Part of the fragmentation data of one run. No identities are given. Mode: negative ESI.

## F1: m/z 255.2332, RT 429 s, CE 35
255.1944:15 255.2334:999

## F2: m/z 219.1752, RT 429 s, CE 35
57.0335:60 73.0284:45 87.0075:67 91.0759:69 97.0647:42 98.8625:44 101.0239:53 115.0410:44 157.0864:128 201.0763:80 201.1138:80 219.1756:999

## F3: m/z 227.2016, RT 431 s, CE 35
73.0287:55 91.0755:53 103.9650:46 227.2021:999

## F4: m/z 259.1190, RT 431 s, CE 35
68.9094:340 73.0285:340 87.0078:999 91.0761:465 204.9839:380 259.1189:590

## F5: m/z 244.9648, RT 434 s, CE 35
59.0126:438 78.9579:373 83.0487:311 83.9464:384 91.0777:511 152.9949:999 171.0064:711

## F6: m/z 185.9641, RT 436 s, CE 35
52.3129:405 53.1984:448 60.9920:999 63.7875:441 103.2969:508 104.3549:514 104.4394:471 109.6075:489 125.0966:618

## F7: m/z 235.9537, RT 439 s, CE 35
59.5229:65 61.9872:999 74.2381:72 90.2655:72 134.1398:69 221.1499:117

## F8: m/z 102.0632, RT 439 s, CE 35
57.0336:73 60.9920:774 74.0398:33 91.0768:38 102.0631:999

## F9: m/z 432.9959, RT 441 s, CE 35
60.9920:999 91.0772:64

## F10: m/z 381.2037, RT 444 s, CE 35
87.0440:133 91.0708:84 216.8552:102 237.1249:999

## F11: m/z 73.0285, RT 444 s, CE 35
72.9922:29 73.0285:999

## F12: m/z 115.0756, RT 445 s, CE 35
59.0128:56 71.0126:36 71.0492:396 97.0285:99 115.0755:999

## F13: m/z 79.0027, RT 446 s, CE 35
60.9920:999

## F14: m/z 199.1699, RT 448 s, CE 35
57.8938:36 58.9927:104 68.9946:153 128.9961:579 136.1081:47 146.9876:41 155.1073:62 199.1702:999

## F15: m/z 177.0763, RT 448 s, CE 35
71.0126:254 73.0283:999 91.0793:312 91.9913:263 159.0654:539 163.0139:340 177.0768:370

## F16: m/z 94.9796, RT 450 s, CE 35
76.9689:999 94.9796:260

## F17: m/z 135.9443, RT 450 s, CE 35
109.9410:999 135.9442:654

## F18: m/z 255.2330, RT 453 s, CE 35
78.9577:14 229.0433:12 255.2332:999

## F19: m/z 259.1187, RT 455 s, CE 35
87.0076:999 90.9378:393 97.0648:692 180.8770:354 259.1196:756

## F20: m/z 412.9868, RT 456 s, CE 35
60.9920:617 79.0058:363 91.0762:999 97.0093:332 409.6782:361

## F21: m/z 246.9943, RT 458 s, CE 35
60.9920:999

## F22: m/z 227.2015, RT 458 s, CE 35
91.0760:114 113.9619:67 227.2017:999

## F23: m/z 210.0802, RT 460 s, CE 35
79.9563:75 91.0769:36 166.0538:999

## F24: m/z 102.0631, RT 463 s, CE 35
57.0334:47 60.9921:687 73.0283:62 88.8945:29 102.0632:999

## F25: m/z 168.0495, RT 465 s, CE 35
81.9521:435 81.9604:77 91.0773:43 125.0968:55 168.0491:999

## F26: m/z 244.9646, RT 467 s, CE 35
57.0333:665 60.9919:755 87.0076:999 89.0284:517 91.0794:576 123.0133:560 132.8242:597 135.9323:506 160.9429:548

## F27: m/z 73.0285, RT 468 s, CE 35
54.5630:15 59.6360:13 64.0632:17 66.8123:15 73.0284:999

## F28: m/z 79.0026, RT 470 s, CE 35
60.9920:999

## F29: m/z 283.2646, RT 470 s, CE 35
100.9435:61 106.1367:52 152.1538:59 174.0327:52 184.8658:55 243.2098:55 278.1276:75 283.2646:999

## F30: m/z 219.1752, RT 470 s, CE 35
57.0335:37 87.0077:68 91.0791:40 99.9031:37 117.9641:33 151.0154:35 157.0862:52 219.1753:999

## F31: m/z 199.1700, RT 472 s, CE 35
58.9927:96 68.9945:161 74.0540:50 128.9962:560 155.1069:71 157.9796:49 199.1699:999

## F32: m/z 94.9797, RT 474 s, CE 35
76.9690:999 94.9796:273

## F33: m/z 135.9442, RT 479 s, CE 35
91.0775:31 109.9410:999 135.9443:598

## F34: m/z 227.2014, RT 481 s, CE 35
56.9921:32 60.0492:35 88.9429:38 174.9205:36 183.0157:45 206.9743:50 227.2018:999

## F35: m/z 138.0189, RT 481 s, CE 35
59.9981:38 79.9562:78 94.9794:50 108.0208:310 111.9365:469 138.0187:999

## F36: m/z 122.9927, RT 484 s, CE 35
60.9920:999 79.9563:499 106.9799:37

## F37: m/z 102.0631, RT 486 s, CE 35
57.0334:53 60.9920:694 73.0282:61 102.0631:999

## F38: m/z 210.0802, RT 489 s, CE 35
61.7977:30 65.3637:37 73.3875:40 73.7778:47 79.7885:43 79.9562:72 117.4153:38 137.0595:38 166.0537:999 183.3285:40

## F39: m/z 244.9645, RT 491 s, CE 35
72.9913:437 87.0077:662 90.0889:431 91.0778:999 105.0788:576 153.9125:448

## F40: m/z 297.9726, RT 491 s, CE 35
124.0066:999

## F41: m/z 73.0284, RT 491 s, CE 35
72.9920:26 73.0284:999

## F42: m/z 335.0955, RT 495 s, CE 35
124.0065:999

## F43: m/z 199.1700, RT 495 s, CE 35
58.9928:112 68.9946:107 71.8819:36 128.9960:346 135.1810:43 155.1074:76 199.1701:999

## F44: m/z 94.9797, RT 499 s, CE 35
76.9689:999 94.9796:268

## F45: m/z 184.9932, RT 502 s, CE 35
60.9920:999 87.0074:33 97.0650:36 114.9572:842 141.0912:35

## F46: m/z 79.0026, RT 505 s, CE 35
58.9928:33 60.9920:999

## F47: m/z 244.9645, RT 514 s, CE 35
57.0335:897 59.0126:799 60.9920:999 87.0078:991

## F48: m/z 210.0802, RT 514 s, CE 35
53.5357:36 54.3594:31 62.6952:36 79.9560:76 166.0538:999

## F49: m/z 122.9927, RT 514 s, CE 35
60.9920:999 79.9562:322

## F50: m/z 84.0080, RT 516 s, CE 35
72.8753:942 84.0079:999

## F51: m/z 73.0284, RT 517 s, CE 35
59.4505:19 65.1871:15 65.9406:15 68.8906:16 73.0284:999

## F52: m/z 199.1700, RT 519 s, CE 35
58.9927:137 68.9946:112 128.9960:397 132.9386:52 133.9911:40 155.1078:53 197.1678:44 199.1700:999

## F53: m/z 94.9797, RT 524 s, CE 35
76.9689:999 94.9796:311

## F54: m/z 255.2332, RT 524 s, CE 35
255.1946:15 255.2332:999

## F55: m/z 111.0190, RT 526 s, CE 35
52.2045:28 56.5429:30 70.2030:31 72.8584:37 87.3843:38 111.0190:999

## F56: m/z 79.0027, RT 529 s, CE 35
60.9920:999

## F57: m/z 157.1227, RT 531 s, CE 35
67.0015:13 74.9923:13 90.9704:17 113.0602:74 113.0962:17 129.0540:15 139.0755:25 157.1228:999

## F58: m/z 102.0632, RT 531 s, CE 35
57.0335:92 60.9920:783 84.9043:40 91.0776:94 102.0632:999

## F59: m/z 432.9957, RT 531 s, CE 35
60.9920:999 91.0771:51

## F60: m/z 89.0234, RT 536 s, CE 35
59.0125:19 71.0129:17 72.9921:17 73.0105:36 89.0233:999

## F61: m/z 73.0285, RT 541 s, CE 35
51.7141:13 58.5931:18 62.5298:15 69.1151:15 73.0284:999

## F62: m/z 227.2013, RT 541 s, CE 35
91.0771:74 95.9108:75 227.2018:999

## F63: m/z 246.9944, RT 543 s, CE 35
60.9920:999

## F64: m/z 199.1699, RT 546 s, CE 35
58.9927:140 68.9946:118 84.9196:40 90.0816:42 91.0765:60 111.0801:55 128.9960:567 155.1066:92 199.1699:999

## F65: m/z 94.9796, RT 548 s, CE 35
76.9690:999 94.9796:280

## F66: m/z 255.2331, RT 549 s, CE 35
82.0134:11 91.0777:15 132.0289:10 255.2333:999

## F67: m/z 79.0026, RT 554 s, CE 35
60.9920:999

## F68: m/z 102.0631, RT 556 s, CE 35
57.0334:84 60.9920:738 73.0283:67 84.0348:43 102.0631:999

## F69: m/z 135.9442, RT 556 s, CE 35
56.1092:30 58.3146:30 58.8475:36 68.4247:33 75.9128:35 82.4279:34 109.9410:999 135.9442:738

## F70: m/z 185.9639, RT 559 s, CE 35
52.0200:335 60.9919:999 61.9954:505 70.0242:382 105.0036:347 125.9893:449

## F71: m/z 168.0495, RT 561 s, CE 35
81.9520:404 81.9601:59 87.9893:53 125.0967:116 168.0487:999

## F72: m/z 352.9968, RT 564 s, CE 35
57.9210:91 86.0242:125 216.1887:115 263.0011:999

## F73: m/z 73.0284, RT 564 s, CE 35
51.9876:16 73.0284:999

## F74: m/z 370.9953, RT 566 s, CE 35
60.9920:999 91.0778:40

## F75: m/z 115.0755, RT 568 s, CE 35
59.0129:47 71.0491:444 97.0289:115 115.0755:999

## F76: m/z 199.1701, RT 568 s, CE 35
58.9927:144 68.9947:150 99.0055:53 128.9964:449 146.9855:55 199.1700:999

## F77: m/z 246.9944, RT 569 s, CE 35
60.9920:999

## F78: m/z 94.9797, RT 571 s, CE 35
76.9689:999 94.9796:275

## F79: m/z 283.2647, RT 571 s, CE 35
60.6312:45 89.8443:53 126.8415:53 140.5261:51 159.1411:56 182.4915:59 283.2644:999

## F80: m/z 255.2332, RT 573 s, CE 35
63.0710:9 87.1148:11 202.1929:12 255.2333:999

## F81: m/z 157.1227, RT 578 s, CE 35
66.9442:15 74.9926:22 90.9704:46 94.9793:23 113.0599:91 113.0959:30 135.0673:18 157.1228:999

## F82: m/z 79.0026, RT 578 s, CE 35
60.9920:999

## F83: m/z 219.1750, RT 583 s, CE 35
55.0505:38 57.0335:61 87.0077:77 101.0232:49 104.0454:53 201.1127:55 219.1756:999

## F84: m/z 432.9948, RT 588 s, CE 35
60.9920:999

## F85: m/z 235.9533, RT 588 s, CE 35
51.6258:47 61.9873:999 64.6042:52 72.6333:56 89.6575:65 106.4288:57 148.0947:67 148.2141:71 177.5289:55 220.1471:98

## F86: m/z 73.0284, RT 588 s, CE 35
55.0776:14 55.3099:13 60.4881:16 61.6591:15 62.6049:16 73.0284:999

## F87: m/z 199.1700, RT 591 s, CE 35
58.9928:157 59.9611:49 68.9946:154 102.9356:55 110.0201:48 128.9960:525 146.9868:69 199.1697:999

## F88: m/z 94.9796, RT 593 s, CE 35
76.9689:999 94.9796:283

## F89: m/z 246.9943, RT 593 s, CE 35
60.9920:999

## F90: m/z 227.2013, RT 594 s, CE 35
55.3829:50 57.4832:49 57.7790:50 86.5265:58 91.0788:61 95.6403:57 97.1819:55 108.6855:76 124.2593:59 188.6214:70 227.2014:999

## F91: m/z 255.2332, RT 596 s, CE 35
55.9445:10 64.8965:10 91.0754:13 91.0800:14 126.9260:11 214.8521:12 221.0070:10 255.2333:999

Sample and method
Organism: Mus musculus
Instrument: Thermo Q Exactive Orbitrap
Sample: material: primary NK cells from spleen; treatment: IL-2 and IL-15 stimulation
Data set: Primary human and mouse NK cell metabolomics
